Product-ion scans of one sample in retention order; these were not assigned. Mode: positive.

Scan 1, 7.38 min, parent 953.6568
  293.123,11
  335.240,11
  373.260,15
  415.286,12
  419.291,13
  433.312,12
  445.275,12
  446.259,12
  466.324,19
  467.227,11
  467.384,12
  473.317,11
  474.327,14
  482.843,12
  486.419,19
  488.308,100
  489.313,13
  490.321,45
  491.264,15
  507.309,14
  511.396,14
  512.342,12
  516.246,18
  532.360,12
  571.196,18
  589.424,12
  590.783,12
  594.339,12
  601.376,15
  620.190,12
  640.261,13
  650.220,16
  686.211,15
  705.130,16
  829.236,14
  885.495,13

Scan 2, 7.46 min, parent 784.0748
  133.104,23
  184.072,30
  328.189,24
  365.346,26
  375.296,23
  385.204,32
  390.276,32
  392.209,25
  393.226,24
  401.187,25
  403.163,23
  406.334,28
  407.330,30
  422.299,26
  429.281,26
  431.829,31
  460.266,29
  475.302,24
  475.337,26
  482.369,25
  504.224,24
  507.340,25
  511.414,28
  530.346,26
  532.378,100
  533.377,69
  592.322,24
  600.332,26
  600.379,24
  602.846,30
  626.466,25
  659.362,32
  747.380,29
  767.096,25
  781.451,25
  781.537,66

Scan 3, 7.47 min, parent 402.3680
  91.925,20
  109.100,24
  111.042,27
  128.066,29
  157.019,24
  187.058,23
  187.126,29
  194.053,21
  195.097,22
  195.116,23
  203.069,22
  223.123,20
  233.114,19
  257.068,25
  257.285,20
  262.193,20
  263.073,20
  267.186,23
  275.229,20
  282.314,38
  290.210,19
  293.178,32
  296.051,19
  298.315,19
  300.126,23
  303.123,21
  309.025,23
  325.322,19
  333.213,19
  334.300,25
  334.351,22
  345.170,21
  347.273,23
  366.416,35
  399.311,44
  400.316,100

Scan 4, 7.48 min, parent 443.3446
  61.021,68
  111.079,76
  117.071,71
  124.046,61
  144.062,93
  144.100,86
  147.119,78
  154.995,71
  160.119,63
  162.127,64
  163.117,97
  164.914,73
  165.097,73
  177.119,63
  208.209,88
  220.999,78
  222.113,80
  231.104,59
  239.084,80
  250.912,63
  253.076,80
  253.139,64
  258.287,100
  279.153,63
  282.107,64
  282.321,66
  283.901,95
  297.206,66
  300.082,69
  305.126,63
  309.064,69
  314.137,63
  321.246,61
  365.141,63
  373.229,59
  441.303,85

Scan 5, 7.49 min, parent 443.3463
  97.106,72
  105.065,85
  111.123,74
  123.117,83
  137.131,74
  139.069,87
  165.052,85
  165.106,74
  173.134,74
  177.098,100
  179.181,91
  181.080,68
  189.097,77
  203.100,85
  208.146,81
  213.111,79
  227.145,81
  253.117,75
  257.192,94
  261.139,70
  262.251,70
  275.173,74
  288.186,81
  303.196,74
  304.987,77
  309.190,79
  345.125,70
  349.111,87
  380.865,75
  382.678,79
  386.166,81
  392.828,72
  393.128,79
  398.450,85
  415.331,81
  419.014,79

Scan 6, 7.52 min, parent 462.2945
  119.052,31
  121.107,34
  139.077,33
  147.044,36
  147.063,33
  147.119,33
  150.126,32
  156.115,32
  157.103,35
  181.085,33
  181.124,66
  193.080,33
  202.119,100
  208.134,72
  226.143,51
  231.128,37
  234.163,33
  237.112,33
  248.123,87
  261.101,43
  265.127,41
  266.135,96
  274.740,35
  279.189,34
  294.311,41
  301.061,39
  307.152,35
  312.325,49
  344.184,35
  349.167,45
  350.161,86
  402.261,85
  403.272,43
  428.861,34
  432.065,33
  460.268,47

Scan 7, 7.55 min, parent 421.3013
  107.084,24
  109.102,27
  123.040,26
  127.041,26
  132.869,23
  135.113,24
  144.088,22
  164.074,25
  183.043,23
  191.106,27
  195.094,25
  202.061,23
  208.130,43
  209.124,48
  240.023,26
  240.918,24
  242.918,23
  248.110,24
  250.144,83
  268.153,23
  279.089,26
  290.135,27
  310.202,25
  311.165,31
  313.083,26
  315.199,23
  332.188,24
  334.213,25
  363.293,23
  368.197,25
  386.255,27
  403.282,100
  404.285,94
  405.286,38
  419.285,36
  419.338,48

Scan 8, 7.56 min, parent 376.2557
  118.970,50
  119.091,52
  122.894,45
  125.061,60
  135.929,48
  136.117,58
  137.094,48
  155.112,53
  161.095,84
  161.144,51
  164.107,95
  164.983,48
  171.117,72
  173.084,53
  174.883,47
  181.152,57
  185.052,52
  187.140,50
  189.086,51
  191.054,66
  202.125,48
  203.117,57
  204.099,88
  225.038,58
  249.111,45
  253.069,48
  264.118,83
  265.117,45
  281.141,51
  281.164,57
  289.137,50
  305.101,50
  313.097,48
  316.219,100
  317.224,45
  341.882,51

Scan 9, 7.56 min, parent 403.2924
  91.051,36
  105.074,35
  112.996,40
  117.067,35
  119.085,49
  131.084,83
  137.092,35
  145.101,100
  147.080,35
  157.103,36
  158.020,36
  158.105,36
  161.097,33
  163.152,33
  166.074,34
  175.054,36
  181.103,63
  183.113,57
  208.123,55
  209.129,36
  214.167,33
  215.194,35
  235.131,33
  236.138,36
  241.143,35
  283.207,58
  283.242,51
  289.223,37
  290.204,37
  293.228,53
  294.234,52
  311.237,52
  329.264,33
  347.251,37
  354.206,36
  368.197,33

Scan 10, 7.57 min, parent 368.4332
  68.966,19
  93.068,15
  97.065,17
  98.986,16
  99.044,14
  108.063,21
  109.120,14
  113.098,17
  122.101,17
  133.085,15
  136.924,15
  144.173,18
  149.129,19
  156.168,17
  163.112,17
  164.102,19
  189.127,14
  226.881,15
  237.087,15
  237.121,15
  254.282,51
  256.239,15
  256.299,100
  258.122,16
  264.152,20
  280.051,23
  281.244,20
  282.307,17
  293.195,18
  297.079,20
  307.076,18
  324.134,18
  335.013,14
  335.181,18
  339.216,20
  347.169,14

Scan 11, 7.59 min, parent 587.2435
  139.110,41
  155.141,39
  221.185,42
  235.096,43
  237.164,39
  248.939,48
  249.152,43
  277.097,42
  292.235,38
  301.151,64
  303.192,45
  307.153,54
  311.254,47
  331.153,47
  367.197,39
  372.326,43
  377.262,39
  407.443,42
  438.035,42
  465.203,45
  468.200,38
  482.161,52
  482.227,41
  487.376,40
  490.126,56
  521.292,58
  527.205,92
  527.344,43
  528.209,42
  529.221,41
  533.827,43
  543.239,100
  544.259,47
  551.280,44
  584.396,39
  585.496,44

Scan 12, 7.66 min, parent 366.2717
  96.046,33
  97.032,24
  105.073,23
  107.963,26
  111.044,28
  122.103,35
  123.121,29
  125.066,26
  125.097,24
  131.084,26
  134.096,87
  148.115,100
  149.096,82
  156.169,29
  164.141,30
  166.136,27
  167.103,30
  172.951,27
  176.108,79
  184.135,29
  194.025,27
  194.117,93
  201.131,27
  205.096,28
  212.128,76
  214.086,27
  231.961,24
  242.069,24
  251.125,29
  254.138,28
  257.132,39
  266.172,26
  291.262,26
  297.896,28
  321.178,27
  339.260,25

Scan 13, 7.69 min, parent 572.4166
  82.107,46
  113.058,31
  113.093,30
  117.093,100
  118.096,30
  157.106,39
  175.135,30
  186.123,34
  215.135,39
  215.176,35
  233.187,30
  234.171,32
  237.148,36
  258.275,30
  269.196,36
  270.098,32
  279.119,31
  293.150,30
  293.177,97
  302.213,31
  305.171,31
  317.216,30
  379.689,33
  388.251,73
  389.252,61
  419.274,30
  419.763,38
  440.216,34
  447.284,54
  486.958,31
  492.053,31
  525.206,32
  537.326,29
  569.311,39
  569.403,32
  570.479,32

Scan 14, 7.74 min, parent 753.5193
  161.082,11
  176.093,12
  177.072,13
  177.114,17
  180.066,13
  184.076,13
  223.105,12
  235.243,10
  258.829,11
  319.116,11
  327.234,11
  341.179,26
  367.178,11
  374.314,11
  381.223,12
  387.294,12
  388.246,100
  388.299,13
  389.250,33
  389.309,13
  391.210,15
  391.243,17
  392.016,11
  392.246,11
  392.308,13
  395.974,13
  419.315,12
  420.310,12
  450.764,17
  453.202,11
  475.310,23
  499.258,13
  510.186,11
  535.110,11
  659.352,12
  699.402,11

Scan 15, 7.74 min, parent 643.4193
  101.057,11
  108.085,13
  109.102,14
  207.102,11
  231.073,11
  255.151,11
  262.173,12
  277.184,11
  278.179,12
  289.177,11
  297.175,12
  307.079,15
  316.232,12
  317.210,11
  334.169,14
  337.272,11
  341.179,100
  342.181,26
  343.185,19
  352.889,12
  359.213,12
  360.193,28
  363.158,16
  363.288,23
  367.148,12
  373.694,14
  374.195,14
  374.299,13
  392.319,16
  415.185,12
  449.278,12
  464.834,12
  495.229,12
  580.222,13
  597.142,12
  641.258,13

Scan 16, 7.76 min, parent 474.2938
  97.960,34
  138.140,24
  147.122,30
  153.051,27
  155.149,24
  159.116,31
  174.130,31
  177.088,31
  202.123,78
  203.125,23
  205.156,27
  220.131,43
  231.107,34
  235.103,25
  238.141,39
  251.125,30
  260.147,23
  276.072,24
  280.155,26
  301.183,32
  302.139,74
  303.155,32
  311.293,30
  317.228,24
  346.202,30
  353.177,26
  361.257,24
  362.159,26
  385.190,30
  413.339,24
  414.262,100
  414.298,24
  416.322,23
  417.276,26
  457.322,29
  471.272,37

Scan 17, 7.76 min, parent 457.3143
  111.084,24
  113.062,21
  131.086,22
  135.116,21
  153.061,18
  177.051,19
  181.051,19
  195.089,17
  202.117,17
  206.115,20
  206.161,21
  237.192,20
  239.996,19
  244.092,22
  248.042,17
  262.178,40
  263.145,17
  277.171,17
  279.855,26
  286.224,20
  293.171,100
  294.181,22
  295.188,22
  302.211,19
  303.189,20
  319.173,19
  319.187,18
  321.243,17
  339.312,17
  340.310,21
  345.182,20
  357.970,20
  361.185,18
  377.270,20
  397.279,22
  455.279,35

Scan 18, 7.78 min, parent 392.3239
  84.014,12
  88.023,11
  91.056,12
  108.092,14
  115.019,10
  121.065,13
  125.099,15
  133.099,12
  139.110,13
  144.887,18
  149.023,19
  158.100,12
  165.096,13
  167.048,12
  179.119,11
  181.101,10
  187.028,12
  196.118,14
  207.108,12
  218.150,11
  220.159,11
  231.100,13
  238.880,10
  262.178,100
  263.183,16
  285.168,13
  290.909,12
  297.165,11
  348.197,12
  369.149,11
  374.241,13
  375.200,11
  378.275,10
  381.199,13
  390.227,10
  390.252,23

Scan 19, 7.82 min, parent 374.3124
  98.976,100
  105.066,45
  107.086,59
  114.088,46
  119.087,43
  134.993,44
  156.070,45
  157.100,42
  158.098,53
  167.032,46
  170.107,53
  171.051,64
  175.107,53
  181.021,49
  193.077,48
  195.072,58
  199.112,54
  205.096,57
  208.014,53
  221.102,58
  225.050,41
  229.054,52
  232.133,52
  235.020,49
  247.095,49
  251.179,47
  262.083,47
  262.135,53
  263.150,56
  267.082,45
  272.104,55
  273.169,42
  285.089,54
  299.055,41
  332.149,54
  336.151,52

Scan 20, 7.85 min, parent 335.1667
  109.102,24
  124.070,30
  129.073,29
  169.096,23
  177.127,27
  179.146,27
  181.104,25
  193.079,23
  198.999,29
  199.098,28
  217.087,29
  224.131,34
  227.082,35
  231.037,26
  233.111,35
  235.089,26
  235.142,25
  238.167,24
  242.053,30
  242.927,24
  249.130,24
  249.165,44
  250.089,24
  251.119,26
  256.096,30
  257.113,25
  261.178,23
  278.149,23
  278.212,27
  285.083,31
  287.234,24
  289.079,27
  289.174,24
  296.143,23
  318.199,25
  333.277,100

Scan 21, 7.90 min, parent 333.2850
  91.053,38
  109.102,34
  141.066,47
  149.023,34
  150.091,38
  152.107,39
  158.973,33
  162.059,37
  162.133,38
  183.113,47
  195.083,35
  200.077,32
  203.101,29
  211.042,33
  224.128,61
  226.022,38
  226.082,28
  230.941,24
  238.122,27
  241.156,48
  244.892,30
  261.926,37
  272.992,20
  275.130,21
  283.060,26
  305.112,29
  317.171,15
  324.160,33
  331.211,100

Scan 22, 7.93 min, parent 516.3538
  107.088,22
  110.104,21
  147.999,23
  151.078,24
  155.077,19
  163.074,35
  176.991,56
  177.027,19
  181.091,21
  181.126,20
  195.005,25
  221.203,19
  228.205,20
  235.059,37
  251.093,22
  251.217,20
  256.057,23
  261.105,19
  280.164,25
  291.130,19
  293.185,22
  298.209,29
  321.167,26
  330.732,19
  333.285,22
  377.227,22
  398.835,25
  407.157,20
  411.111,24
  425.340,24
  472.374,24
  473.295,100
  474.295,19
  475.350,19
  513.379,27
  514.421,29

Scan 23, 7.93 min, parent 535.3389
  104.108,46
  134.070,45
  148.115,43
  175.151,58
  196.983,48
  208.034,55
  209.115,49
  223.090,54
  239.108,53
  247.171,48
  257.889,46
  275.179,91
  279.120,59
  287.143,49
  291.120,45
  291.228,51
  293.154,45
  319.219,44
  321.178,100
  323.651,46
  324.217,67
  335.017,46
  338.081,46
  341.176,45
  351.160,46
  376.164,47
  377.204,73
  395.289,57
  402.293,49
  405.168,46
  411.248,45
  413.932,51
  424.220,54
  450.317,49
  533.415,65
  533.836,63

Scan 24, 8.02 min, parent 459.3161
  104.054,21
  122.066,19
  123.048,30
  134.102,23
  143.082,20
  145.996,20
  165.047,19
  211.091,21
  225.164,22
  233.078,20
  236.077,25
  237.118,20
  265.974,20
  289.213,26
  291.147,23
  297.182,24
  301.151,21
  305.140,30
  317.160,20
  317.242,19
  330.859,22
  334.291,19
  341.096,24
  362.449,22
  363.060,21
  367.197,24
  401.314,22
  403.328,20
  428.218,20
  429.261,21
  438.298,23
  441.336,21
  443.341,21
  457.291,19
  457.344,37
  459.312,100

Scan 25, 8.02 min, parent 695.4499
  117.092,56
  151.146,46
  157.126,43
  171.064,53
  173.129,43
  175.141,41
  184.065,59
  217.932,38
  222.113,69
  226.962,49
  247.205,37
  248.769,43
  279.139,49
  284.170,51
  288.917,39
  306.135,58
  307.160,38
  314.190,45
  329.023,38
  337.104,49
  348.220,45
  350.213,47
  352.160,44
  367.189,100
  374.299,45
  376.315,44
  377.219,41
  384.713,41
  401.303,41
  408.677,41
  414.273,47
  437.186,38
  437.244,47
  453.210,41
  483.119,38
  505.276,49

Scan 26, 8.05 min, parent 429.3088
  109.098,54
  113.060,65
  113.100,48
  121.100,56
  123.115,100
  124.086,44
  131.100,43
  137.103,44
  149.103,45
  151.114,52
  151.146,45
  161.133,43
  177.087,49
  183.062,46
  184.073,65
  223.093,50
  224.090,51
  228.145,55
  233.120,46
  250.077,49
  255.150,43
  263.112,68
  267.091,55
  267.121,59
  269.194,61
  279.169,57
  280.141,70
  343.183,45
  345.210,63
  346.306,46
  347.136,43
  366.328,44
  369.195,43
  412.391,45
  427.314,74
  429.302,76

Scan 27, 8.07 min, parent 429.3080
  109.102,57
  137.133,59
  151.142,53
  155.102,51
  162.133,43
  163.077,44
  165.088,53
  181.155,54
  182.115,56
  205.079,44
  209.193,49
  223.096,47
  235.136,54
  253.180,63
  268.130,53
  269.145,43
  275.124,48
  279.129,48
  299.114,53
  307.223,49
  312.312,68
  313.192,47
  320.219,51
  327.069,46
  331.272,57
  343.213,43
  361.200,52
  365.255,51
  371.305,51
  373.168,49
  373.242,53
  385.240,44
  387.247,57
  409.184,59
  415.315,56
  427.296,100

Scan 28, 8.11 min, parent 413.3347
  83.999,26
  111.117,32
  113.001,21
  123.117,26
  134.049,33
  135.113,31
  152.122,21
  153.056,100
  154.053,22
  154.075,25
  161.097,22
  163.038,25
  163.150,30
  187.072,22
  195.061,21
  195.105,26
  201.987,24
  221.147,25
  231.219,21
  232.118,22
  235.023,27
  261.089,33
  261.191,25
  273.015,29
  286.304,22
  302.226,22
  327.216,25
  329.203,22
  330.081,21
  335.283,22
  339.147,27
  345.225,24
  352.141,26
  357.751,26
  367.220,24
  404.816,26

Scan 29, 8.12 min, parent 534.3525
  103.051,23
  109.116,27
  111.111,26
  119.084,26
  123.081,26
  127.113,29
  130.047,24
  153.054,26
  189.144,25
  198.088,24
  239.117,23
  246.980,27
  251.130,28
  254.182,27
  277.154,27
  297.168,25
  305.119,30
  308.120,26
  309.211,28
  319.199,24
  323.175,26
  333.169,24
  339.994,24
  343.205,26
  359.745,26
  367.224,23
  385.263,33
  401.267,24
  422.213,100
  447.285,23
  474.361,26
  475.301,32
  478.280,26
  531.275,31
  531.398,27
  532.387,27

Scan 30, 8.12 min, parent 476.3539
  121.103,41
  125.141,40
  161.100,43
  168.988,53
  169.094,45
  173.079,48
  181.080,40
  191.073,74
  191.181,52
  193.084,49
  207.059,48
  209.023,47
  210.109,49
  221.176,44
  233.087,42
  275.130,38
  281.178,50
  291.191,47
  305.143,46
  305.244,38
  327.231,37
  343.196,50
  344.203,100
  353.165,41
  361.207,37
  365.194,38
  368.694,37
  373.344,75
  421.257,46
  431.263,41
  450.781,56
  473.284,75
  473.347,79
  474.275,41
  474.317,39
  474.397,73

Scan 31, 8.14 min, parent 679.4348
  123.044,43
  145.089,45
  169.127,44
  184.071,100
  194.089,52
  199.152,48
  217.196,43
  249.196,45
  260.067,50
  278.182,44
  279.172,43
  281.131,49
  319.184,43
  327.188,64
  339.196,50
  347.217,48
  365.240,48
  369.288,40
  372.211,44
  372.261,47
  376.318,45
  377.188,40
  379.139,42
  389.302,42
  421.261,42
  423.307,43
  428.264,58
  448.941,41
  473.322,47
  526.344,43
  545.864,40
  642.423,45
  675.508,44
  676.395,44
  676.432,51
  676.467,58

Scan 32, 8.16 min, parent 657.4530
  107.049,3
  149.058,10
  163.108,3
  201.090,4
  205.122,3
  219.177,5
  263.186,4
  267.122,95
  268.125,17
  323.185,100
  324.188,13
  332.149,3
  348.704,4
  353.244,3
  375.228,5
  376.234,3
  403.314,6
  415.176,29
  416.180,14
  417.173,6
  433.181,20
  434.185,9
  471.238,16
  472.238,9
  473.240,3
  525.768,3
  527.298,21
  528.301,17
  583.376,3
  655.399,5

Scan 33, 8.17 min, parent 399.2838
  59.018,9
  83.093,10
  101.061,10
  109.102,11
  114.097,10
  119.091,8
  121.093,8
  125.060,11
  147.117,10
  147.980,8
  149.130,10
  153.055,100
  153.098,10
  154.059,10
  165.129,10
  171.067,35
  172.078,9
  175.078,10
  175.125,10
  181.056,10
  187.099,12
  191.188,10
  209.152,9
  241.144,10
  254.147,9
  268.127,8
  295.161,8
  303.165,8
  303.217,9
  307.114,10
  337.214,8
  369.206,9
  371.256,10
  385.281,10
  397.281,8
  397.437,10

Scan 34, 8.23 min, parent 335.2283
  106.065,10
  111.077,13
  114.092,10
  121.102,11
  128.145,12
  135.048,10
  137.061,12
  140.916,11
  151.107,11
  153.002,10
  160.918,12
  161.138,11
  163.069,10
  168.029,100
  169.030,13
  169.091,10
  175.151,12
  179.073,14
  180.106,11
  185.109,11
  189.176,13
  191.092,10
  198.963,10
  205.113,10
  211.082,10
  214.922,11
  223.086,10
  224.094,20
  224.133,20
  247.126,11
  250.020,10
  254.105,13
  275.159,11
  298.061,11
  318.022,10
  333.216,10

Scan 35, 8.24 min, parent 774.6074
  110.066,10
  131.090,7
  149.947,7
  154.916,6
  179.133,9
  184.079,9
  194.122,8
  194.999,6
  210.063,6
  216.917,7
  226.956,6
  265.111,7
  268.175,6
  278.185,7
  288.919,7
  306.953,7
  375.255,10
  375.285,9
  376.321,26
  377.240,7
  377.318,10
  379.324,6
  402.332,7
  403.277,7
  403.311,9
  413.252,6
  421.255,100
  422.262,23
  423.269,13
  430.911,7
  437.693,9
  447.234,7
  501.288,7
  504.338,7
  523.251,6
  663.810,7

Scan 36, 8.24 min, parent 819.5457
  153.049,13
  165.098,11
  173.137,10
  184.070,11
  202.165,9
  220.942,11
  241.112,11
  268.153,11
  335.219,21
  336.227,10
  338.183,12
  376.313,12
  419.302,10
  421.255,100
  422.254,30
  423.257,12
  423.300,14
  425.130,12
  439.227,9
  443.294,9
  449.316,9
  469.915,10
  480.863,11
  504.328,19
  505.341,17
  507.299,11
  508.165,9
  508.196,13
  508.299,13
  511.274,9
  512.350,12
  531.281,12
  547.329,9
  560.307,10
  716.825,9
  736.699,10

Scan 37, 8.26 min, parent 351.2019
  95.083,44
  97.102,27
  105.071,34
  109.100,35
  120.084,32
  121.063,35
  121.104,51
  122.073,35
  123.083,100
  128.104,32
  135.999,30
  139.000,27
  141.023,36
  147.032,27
  147.119,31
  153.127,40
  161.128,34
  163.112,36
  166.983,28
  179.141,35
  182.115,41
  182.994,63
  187.148,34
  201.008,31
  213.987,34
  219.089,27
  253.174,28
  254.118,28
  257.066,40
  260.221,27
  273.913,39
  275.079,53
  291.157,31
  323.225,30
  328.892,28
  349.166,38

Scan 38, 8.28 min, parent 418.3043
  105.067,31
  109.102,34
  111.004,36
  125.057,52
  125.077,32
  136.047,30
  147.115,29
  153.052,100
  165.157,30
  167.017,33
  171.067,34
  183.003,30
  183.067,30
  190.122,29
  194.958,55
  207.139,29
  227.136,35
  234.883,30
  247.174,33
  256.162,32
  256.982,30
  273.169,27
  290.208,28
  291.218,28
  291.249,39
  304.167,28
  305.147,28
  306.167,55
  307.191,29
  308.175,27
  309.128,36
  327.220,28
  334.886,28
  359.230,29
  392.142,28
  416.280,55

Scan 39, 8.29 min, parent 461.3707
  137.136,28
  147.119,34
  151.151,28
  161.135,27
  173.140,29
  207.136,31
  224.146,40
  226.039,31
  233.114,31
  235.142,36
  261.072,31
  265.134,31
  265.218,34
  288.112,32
  295.209,27
  308.235,31
  309.175,30
  315.199,27
  320.230,29
  329.167,31
  334.162,36
  335.212,50
  337.148,45
  345.243,35
  374.233,30
  387.305,37
  392.023,39
  397.306,32
  403.319,48
  407.189,36
  414.901,28
  443.350,54
  444.345,56
  445.367,38
  459.255,29
  459.349,100

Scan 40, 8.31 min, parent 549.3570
  119.087,35
  135.049,43
  137.092,38
  159.998,63
  163.143,36
  173.074,39
  193.087,70
  209.187,43
  221.121,38
  232.777,37
  235.127,100
  244.951,39
  254.134,63
  258.141,41
  279.184,41
  291.154,44
  292.116,45
  343.179,38
  365.757,44
  377.196,53
  377.258,40
  387.231,36
  418.285,81
  419.270,38
  437.212,65
  438.260,41
  446.280,63
  481.288,45
  494.733,42
  508.197,37
  524.856,52
  532.420,44
  543.847,40
  547.369,82
  547.381,61
  547.424,57

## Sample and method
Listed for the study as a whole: Acropora, Porites
Instrument: maXis
Preparation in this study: Tissue discs extracted in 70% methanol/30% water; Bruker maXis qTOF, water-acetonitrile gradient with 0.1% formic acid, 0.5 ml/min, positive mode data-dependent MS/MS.
Material: coral or algae tissue disc
Extract: 70% methanol
Transect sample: A
Method: maXis qTOF positive mode
Setting: Starbuck island
Project: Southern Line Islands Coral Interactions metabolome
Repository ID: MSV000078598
